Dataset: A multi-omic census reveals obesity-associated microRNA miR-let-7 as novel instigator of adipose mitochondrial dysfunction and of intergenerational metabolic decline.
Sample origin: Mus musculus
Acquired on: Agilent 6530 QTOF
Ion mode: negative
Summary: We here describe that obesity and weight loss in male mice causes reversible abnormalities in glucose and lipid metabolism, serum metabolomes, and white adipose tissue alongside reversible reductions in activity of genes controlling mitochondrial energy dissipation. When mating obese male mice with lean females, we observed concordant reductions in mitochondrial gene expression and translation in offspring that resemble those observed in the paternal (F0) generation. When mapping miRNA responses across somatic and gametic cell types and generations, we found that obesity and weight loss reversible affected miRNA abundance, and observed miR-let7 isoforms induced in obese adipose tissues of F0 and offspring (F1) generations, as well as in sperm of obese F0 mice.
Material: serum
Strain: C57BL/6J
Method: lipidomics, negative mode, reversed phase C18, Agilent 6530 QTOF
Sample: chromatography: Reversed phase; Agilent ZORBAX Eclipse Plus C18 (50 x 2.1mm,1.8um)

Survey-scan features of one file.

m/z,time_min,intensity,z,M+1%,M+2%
220.081,4.82,1.4e3,-,-,-
361.135,4.82,1.4e3,-,-,-
105.017,4.82,1.3e3,-,-,-
449.001,4.82,1.3e3,-,-,-
473.275,4.82,1.1e3,-,-,-
297.244,4.82,1.1e3,-,-,-
557.455,4.83,2.9e3,1,49,-
373.203,4.83,2.5e3,-,-,-
763.587,4.83,2.4e3,-,-,-
455.011,4.83,1.5e3,-,-,-
195.993,4.83,1.3e3,-,-,-
633.036,4.83,1.2e3,-,-,-
321.209,4.83,1.2e3,-,-,-
970.570,4.83,2.9e3,-,-,-
269.088,4.83,2.5e3,-,-,-
325.309,4.83,2.2e3,-,-,-
374.993,4.83,2.2e3,-,-,-
884.563,4.83,1.8e3,-,-,-
787.593,4.83,1.6e3,-,-,-
365.263,4.83,1.6e3,-,-,-
709.019,4.83,1.4e3,-,-,-
242.070,4.83,1.4e3,-,-,-
338.228,4.83,1.1e3,-,-,-
712.497,4.84,2.5e3,-,-,-
363.327,4.84,2.1e3,-,-,-
579.402,4.84,1.4e3,1,50,-
490.283,4.84,1.2e3,-,-,-
633.032,4.84,1.1e3,-,-,-
421.218,4.85,1.3e3,-,-,-
797.536,4.85,1.3e3,-,-,-
579.413,4.85,1.2e3,-,-,-
795.531,4.85,1.1e3,-,-,-
431.180,4.86,1.5e3,-,-,-
220.999,4.86,1.3e3,-,-,-
409.310,4.87,1.7e3,-,-,-
1002.568,4.87,1.5e3,-,-,-
269.090,4.88,2.2e3,-,-,-
850.560,4.89,2.4e3,1,57,-
254.220,4.89,1.7e3,-,-,-
352.212,4.90,2.0e3,-,-,-
426.365,4.90,1.4e3,-,-,-
817.560,4.90,1.2e3,-,-,-
1112.557,4.91,1.3e3,-,-,-
1030.563,4.91,1.2e3,-,-,-
716.559,4.93,2.2e3,1,44,-
475.209,4.93,2.0e3,-,-,-
1036.568,4.93,1.4e3,1,83,-
351.326,4.93,1.3e3,-,-,-
875.562,4.93,1.4e3,-,-,-
575.429,4.93,1.4e3,-,-,-
415.303,4.94,1.6e3,-,-,-
998.563,4.94,1.2e3,1,69,-
744.560,4.94,1.2e3,1,59,-
1004.580,4.95,2.4e3,1,64,-
1086.581,4.95,1.3e3,1,56,-
155.026,4.95,1.3e3,-,-,-
321.004,4.95,1.3e3,-,-,-
780.559,4.95,1.2e3,1,72,-
761.561,4.96,2.1e3,1,42,29
217.122,4.96,1.8e3,-,-,-
948.575,4.96,1.8e3,1,47,-
994.583,4.98,1.2e3,1,54,-
225.005,4.98,2.5e3,-,-,-
994.577,4.98,1.4e3,1,49,-
1028.578,4.99,2.2e3,1,57,-
1110.584,4.99,1.3e3,-,-,-
971.577,4.99,1.3e3,-,-,-
947.580,5.00,2.9e3,-,-,-
895.570,5.00,1.2e3,-,-,-
358.995,5.01,1.4e3,-,-,-
1052.574,5.01,1.1e3,1,69,-
401.132,5.02,1.5e3,-,-,-
778.558,5.02,1.4e3,1,71,-
138.019,5.02,1.4e3,-,-,-
365.261,5.02,1.1e3,-,-,-
321.000,5.03,1.4e3,-,-,-
570.508,5.03,1.9e3,-,-,-
309.178,5.03,1.8e3,-,-,-
253.033,5.03,1.8e3,-,-,-
736.494,5.04,1.7e3,-,-,-
353.208,5.04,1.6e3,-,-,-
479.365,5.04,1.3e3,-,-,-
376.100,5.04,1.2e3,-,-,-
852.574,5.05,2.2e3,1,62,-
439.377,5.05,1.9e3,1,37,-
121.030,5.05,1.8e3,-,-,-
579.411,5.05,1.1e3,-,-,-
401.137,5.06,1.5e3,-,-,-
335.219,5.06,1.5e3,-,-,-
520.906,5.06,1.4e3,-,-,-
285.180,5.07,2.0e3,-,-,-
577.445,5.07,2.0e3,1,37,-
1138.570,5.07,1.8e3,1,66,-
1144.587,5.07,1.4e3,1,51,-
874.546,5.07,1.2e3,1,71,-
157.083,5.07,1.1e3,-,-,-
1056.567,5.08,2.1e3,1,72,-
689.493,5.08,1.2e3,-,-,-
283.033,5.09,1.9e3,-,-,-
210.036,5.09,1.1e3,-,-,-
283.031,5.10,2.2e3,-,-,-
760.588,5.10,1.6e3,-,-,-
203.028,5.10,1.5e3,-,-,-
172.030,5.11,2.5e3,-,-,-
688.491,5.11,2.2e3,-,-,-
718.481,5.11,1.1e3,1,58,-
365.264,5.12,1.9e3,-,-,-
113.070,5.12,1.5e3,-,-,-
212.094,5.12,1.4e3,-,-,-
1656.141,5.12,2.0e3,1,101,57
292.027,5.12,1.9e3,-,-,-
721.498,5.12,1.0e3,-,-,-
794.534,5.13,1.8e3,1,52,-
810.510,5.14,2.2e3,1,55,-
135.029,5.14,1.7e3,-,-,-
297.084,5.14,1.3e3,-,-,-
793.541,5.15,2.1e3,-,-,-
1480.890,5.15,1.6e3,1,83,38
902.578,5.15,1.1e3,-,-,-
195.082,5.15,1.1e3,-,-,-
236.970,5.16,1.6e3,-,-,-
902.589,5.16,1.3e3,-,-,-
210.037,5.16,1.1e3,-,-,-
338.232,5.16,1.0e3,-,-,-
778.538,5.17,1.5e3,-,-,-
791.548,5.18,2.6e3,-,-,-
156.026,5.18,1.8e3,-,-,-
449.150,5.18,1.4e3,-,-,-
826.560,5.20,2.6e3,1,63,-
232.976,5.20,1.1e3,-,-,-
1646.137,5.21,2.8e3,1,117,69
176.055,5.21,1.6e3,-,-,-
850.560,5.22,2.3e3,1,68,-
871.585,5.22,2.7e3,-,-,-
579.407,5.22,1.1e3,-,-,-
292.033,5.23,1.8e3,-,-,-
1022.566,5.23,1.3e3,1,64,-
195.086,5.23,1.2e3,-,-,-
185.042,5.23,1.1e3,-,-,-
421.328,5.24,1.9e3,-,-,-
217.161,5.24,1.1e3,-,-,-
1004.581,5.26,2.9e3,1,59,-
998.563,5.26,2.2e3,1,51,-
1028.581,5.26,1.7e3,1,72,33
579.395,5.26,1.2e3,1,48,-
212.099,5.27,1.5e3,-,-,-
1647.988,5.27,1.9e3,-,-,-
269.243,5.27,1.5e3,-,-,-
520.908,5.27,1.3e3,-,-,-
983.012,5.28,1.6e3,-,-,-
221.004,5.28,1.2e3,-,-,-
301.002,5.28,1.1e3,-,-,-
1625.151,5.30,1.3e3,1,89,-
926.595,5.31,2.4e3,-,-,-
269.094,5.31,1.6e3,-,-,-
656.531,5.31,1.3e3,-,-,-
447.344,5.32,2.7e3,1,38,-
186.038,5.32,1.6e3,-,-,-
156.027,5.32,1.3e3,-,-,-
171.133,5.32,1.7e3,-,-,-
594.507,5.32,1.2e3,-,-,-
401.143,5.32,1.2e3,-,-,-
655.527,5.33,2.6e3,-,-,-
873.597,5.33,1.1e3,-,-,-
792.850,5.34,1.5e3,-,-,-
927.585,5.34,1.1e3,-,-,-
870.583,5.36,1.5e3,-,-,-
195.083,5.36,1.4e3,-,-,-
1054.598,5.36,1.0e3,1,58,-
1650.164,5.36,1.1e3,-,-,-
1030.596,5.38,2.2e3,-,-,-
554.511,5.38,2.0e3,1,55,-
742.562,5.38,1.6e3,1,42,-
920.566,5.38,1.3e3,1,63,-
1024.578,5.38,1.2e3,1,61,-
1008.546,5.39,1.5e3,-,-,-
579.400,5.39,1.4e3,-,-,-
507.357,5.40,1.1e3,1,51,-
203.028,5.41,1.7e3,-,-,-
902.548,5.41,1.4e3,-,-,-
1031.599,5.41,1.3e3,-,-,-
221.007,5.41,1.2e3,-,-,-
896.570,5.41,1.9e3,1,57,-
974.585,5.41,1.1e3,-,-,-
582.508,5.42,2.5e3,1,43,-
708.495,5.42,1.6e3,-,-,-
223.140,5.42,1.5e3,-,-,-
720.497,5.42,1.4e3,-,-,-
1468.890,5.42,1.2e3,-,-,-
1000.580,5.43,2.2e3,1,71,-
1088.598,5.43,1.7e3,1,65,-
1627.168,5.43,1.2e3,1,52,-
469.027,5.44,2.1e3,-,-,-
1082.583,5.44,1.4e3,1,58,-
276.991,5.44,1.3e3,-,-,-
422.127,5.44,1.1e3,-,-,-
101.001,5.45,1.9e3,-,-,-
269.243,5.45,1.6e3,-,-,-
209.005,5.45,1.4e3,-,-,-
373.012,5.45,1.1e3,-,-,-
341.111,5.46,1.6e3,-,-,-
340.124,5.46,1.2e3,-,-,-
912.593,5.46,1.8e3,-,-,-
734.510,5.47,2.9e3,1,46,-
815.626,5.47,1.2e3,-,-,-
415.305,5.48,1.7e3,-,-,-
1602.169,5.48,1.1e3,1,115,-
1065.599,5.48,1.1e3,-,-,-
770.521,5.49,1.5e3,1,58,-
209.002,5.49,1.5e3,-,-,-
195.085,5.49,1.2e3,-,-,-
202.031,5.49,1.1e3,-,-,-
297.083,5.51,1.2e3,-,-,-
903.601,5.51,1.7e3,-,-,-
254.219,5.51,1.2e3,-,-,-
155.001,5.52,2.6e3,-,-,-
873.567,5.52,2.3e3,-,-,-
335.218,5.52,2.1e3,-,-,-
309.177,5.52,1.6e3,-,-,-
128.033,5.52,1.2e3,-,-,-
155.028,5.52,1.1e3,-,-,-
802.592,5.53,1.7e3,-,-,-
236.971,5.53,1.2e3,-,-,-
824.577,5.54,2.6e3,1,55,-
1660.169,5.55,1.9e3,1,92,53
212.098,5.55,1.4e3,-,-,-
292.022,5.56,1.5e3,-,-,-
916.590,5.56,1.3e3,-,-,-
156.027,5.56,1.3e3,-,-,-
283.029,5.56,2.1e3,-,-,-
768.559,5.57,1.3e3,-,-,-
776.522,5.58,1.0e3,-,-,-
212.095,5.59,1.2e3,-,-,-
977.585,5.60,2.2e3,-,-,-
338.235,5.60,1.1e3,-,-,-
1141.590,5.60,1.1e3,-,-,-
876.556,5.60,1.5e3,-,-,-
1058.584,5.61,2.1e3,1,54,-
841.604,5.61,2.1e3,-,-,-
1065.605,5.61,1.7e3,-,-,-
850.595,5.62,2.6e3,1,54,-
786.609,5.62,2.0e3,-,-,-
908.597,5.62,1.1e3,1,65,-
269.088,5.63,2.2e3,1,22,-
726.588,5.63,2.2e3,1,61,-
101.002,5.63,2.2e3,-,-,-
1140.585,5.63,1.6e3,-,-,-
1064.601,5.64,2.9e3,-,-,-
856.604,5.64,2.4e3,-,-,-
209.003,5.64,2.0e3,-,-,-
269.245,5.64,1.7e3,-,-,-
575.431,5.64,1.4e3,1,48,-
644.530,5.64,1.3e3,-,-,-
1146.602,5.64,1.2e3,1,60,-
983.011,5.64,1.1e3,-,-,-
150.998,5.65,1.9e3,-,-,-
253.031,5.65,1.7e3,-,-,-
335.031,5.65,1.5e3,-,-,-
787.610,5.65,1.1e3,-,-,-
225.005,5.65,2.5e3,-,-,-
223.180,5.65,1.1e3,-,-,-
728.523,5.65,1.1e3,1,53,-
341.110,5.66,2.0e3,-,-,-
551.032,5.66,1.2e3,-,-,-
321.006,5.66,1.1e3,-,-,-
335.034,5.67,1.7e3,-,-,-
288.016,5.67,1.6e3,-,-,-
563.465,5.67,1.3e3,-,-,-
101.018,5.67,1.1e3,-,-,-
269.093,5.68,2.1e3,-,-,-
545.013,5.68,1.8e3,-,-,-
340.124,5.68,1.8e3,-,-,-
134.046,5.68,1.2e3,-,-,-
1482.906,5.69,2.9e3,1,88,46
422.130,5.69,2.0e3,-,-,-
174.001,5.69,1.1e3,-,-,-
482.150,5.69,1.1e3,-,-,-
421.156,5.69,1.1e3,-,-,-
798.527,5.70,2.7e3,-,-,-
453.393,5.70,2.2e3,-,-,-
499.172,5.70,1.4e3,-,-,-
857.608,5.70,1.2e3,-,-,-
401.141,5.70,1.2e3,-,-,-
880.598,5.70,1.1e3,-,-,-
309.174,5.70,2.0e3,-,-,-
752.528,5.70,1.8e3,-,-,-
321.001,5.70,1.5e3,-,-,-
627.016,5.70,1.2e3,-,-,-
373.010,5.71,2.0e3,-,-,-
780.521,5.71,1.7e3,1,63,-
319.230,5.71,1.3e3,-,-,-
647.450,5.71,1.3e3,-,-,-
195.990,5.71,1.1e3,-,-,-
910.522,5.72,2.7e3,1,51,-
61.988,5.72,1.8e3,-,-,-
276.992,5.72,1.7e3,-,-,-
992.527,5.72,1.6e3,1,67,-
294.179,5.72,1.4e3,-,-,-
221.005,5.72,1.3e3,-,-,-
799.532,5.72,1.2e3,-,-,-
880.586,5.72,1.2e3,-,-,-
776.562,5.72,1.1e3,1,63,-
551.028,5.73,1.5e3,-,-,-
876.608,5.74,2.0e3,1,58,-
138.019,5.74,1.2e3,-,-,-
886.529,5.75,1.3e3,-,-,-
701.530,5.75,1.2e3,-,-,-
778.593,5.75,2.1e3,1,54,-
572.479,5.75,1.4e3,-,-,-
1172.616,5.75,1.4e3,1,60,-
650.498,5.75,1.1e3,-,-,-
912.569,5.75,1.1e3,-,-,-
627.536,5.75,1.0e3,1,60,-
269.245,5.76,1.8e3,-,-,-
788.619,5.76,1.6e3,1,52,-
934.611,5.76,1.1e3,1,68,-
650.493,5.76,1.1e3,-,-,-
700.526,5.77,2.5e3,-,-,-
1084.597,5.77,2.1e3,1,81,24
902.578,5.77,1.4e3,1,60,-
626.535,5.78,2.3e3,-,-,-
1135.706,5.78,1.1e3,1,89,-
283.031,5.79,2.0e3,-,-,-
904.619,5.79,1.9e3,-,-,-
1166.601,5.79,1.8e3,1,54,-
374.991,5.79,1.8e3,-,-,-
874.615,5.80,2.8e3,-,-,-
363.250,5.80,1.8e3,-,-,-
577.445,5.80,1.2e3,-,-,-
537.504,5.80,1.2e3,-,-,-
653.469,5.80,2.4e3,1,48,-
212.099,5.80,1.5e3,-,-,-
511.350,5.81,1.8e3,-,-,-
806.533,5.81,1.7e3,1,48,-
352.212,5.82,2.1e3,-,-,-
905.625,5.82,1.1e3,-,-,-
899.586,5.83,2.2e3,-,-,-
875.615,5.83,1.6e3,-,-,-
365.264,5.84,1.4e3,-,-,-
639.565,5.84,1.1e3,-,-,-
644.528,5.85,1.6e3,-,-,-
203.029,5.85,1.6e3,-,-,-
202.030,5.85,1.1e3,-,-,-
234.974,5.85,2.6e3,-,-,-
1654.198,5.85,1.9e3,1,104,69
415.301,5.85,1.1e3,-,-,-
297.085,5.85,1.1e3,-,-,-
833.606,5.86,2.4e3,-,-,-
854.560,5.86,2.3e3,1,66,-
225.009,5.86,1.4e3,-,-,-
1679.204,5.86,1.3e3,-,-,-
795.572,5.87,1.8e3,1,74,-
922.585,5.88,2.0e3,1,53,-
171.133,5.88,1.8e3,-,-,-
1026.596,5.89,2.2e3,1,61,-
269.089,5.89,1.8e3,-,-,-
292.020,5.89,1.7e3,-,-,-
309.182,5.89,1.3e3,-,-,-
292.052,5.89,1.3e3,-,-,-
212.096,5.91,1.7e3,-,-,-
593.437,5.91,1.6e3,-,-,-
814.634,5.91,1.1e3,-,-,-
219.007,5.91,1.1e3,-,-,-
817.630,5.92,2.1e3,-,-,-
1115.620,5.92,1.5e3,-,-,-
219.004,5.92,1.3e3,-,-,-
1190.602,5.92,1.1e3,1,66,-
253.139,5.92,1.0e3,-,-,-
217.122,5.93,1.9e3,-,-,-
1108.599,5.93,1.4e3,1,75,-
1056.613,5.94,1.2e3,1,71,-
1114.617,5.94,2.0e3,-,-,-
751.546,5.94,1.9e3,-,-,-
212.099,5.94,1.4e3,-,-,-
775.552,5.94,1.3e3,-,-,-
292.032,5.94,1.2e3,-,-,-
154.999,5.95,2.1e3,-,-,-
254.219,5.95,1.2e3,-,-,-
203.028,5.96,1.7e3,-,-,-
195.081,5.96,1.4e3,-,-,-
886.612,5.96,1.1e3,1,64,-
374.990,5.97,1.8e3,-,-,-
778.614,5.98,1.6e3,-,-,-
365.031,5.98,1.2e3,-,-,-
292.027,5.98,1.1e3,-,-,-
907.556,5.98,1.1e3,-,-,-
375.178,5.99,2.6e3,-,-,-
918.621,5.99,2.4e3,1,72,-
475.209,5.99,1.7e3,-,-,-
202.035,5.99,1.3e3,-,-,-
772.623,5.99,2.1e3,1,59,-
422.133,5.99,1.9e3,-,-,-
467.407,6.00,1.6e3,1,31,-
309.178,6.00,1.5e3,-,-,-
988.551,6.00,1.3e3,-,-,-
195.084,6.01,1.4e3,-,-,-
401.140,6.01,1.4e3,-,-,-
838.640,6.01,1.3e3,-,-,-
622.539,6.01,1.1e3,-,-,-
906.557,6.02,1.6e3,-,-,-
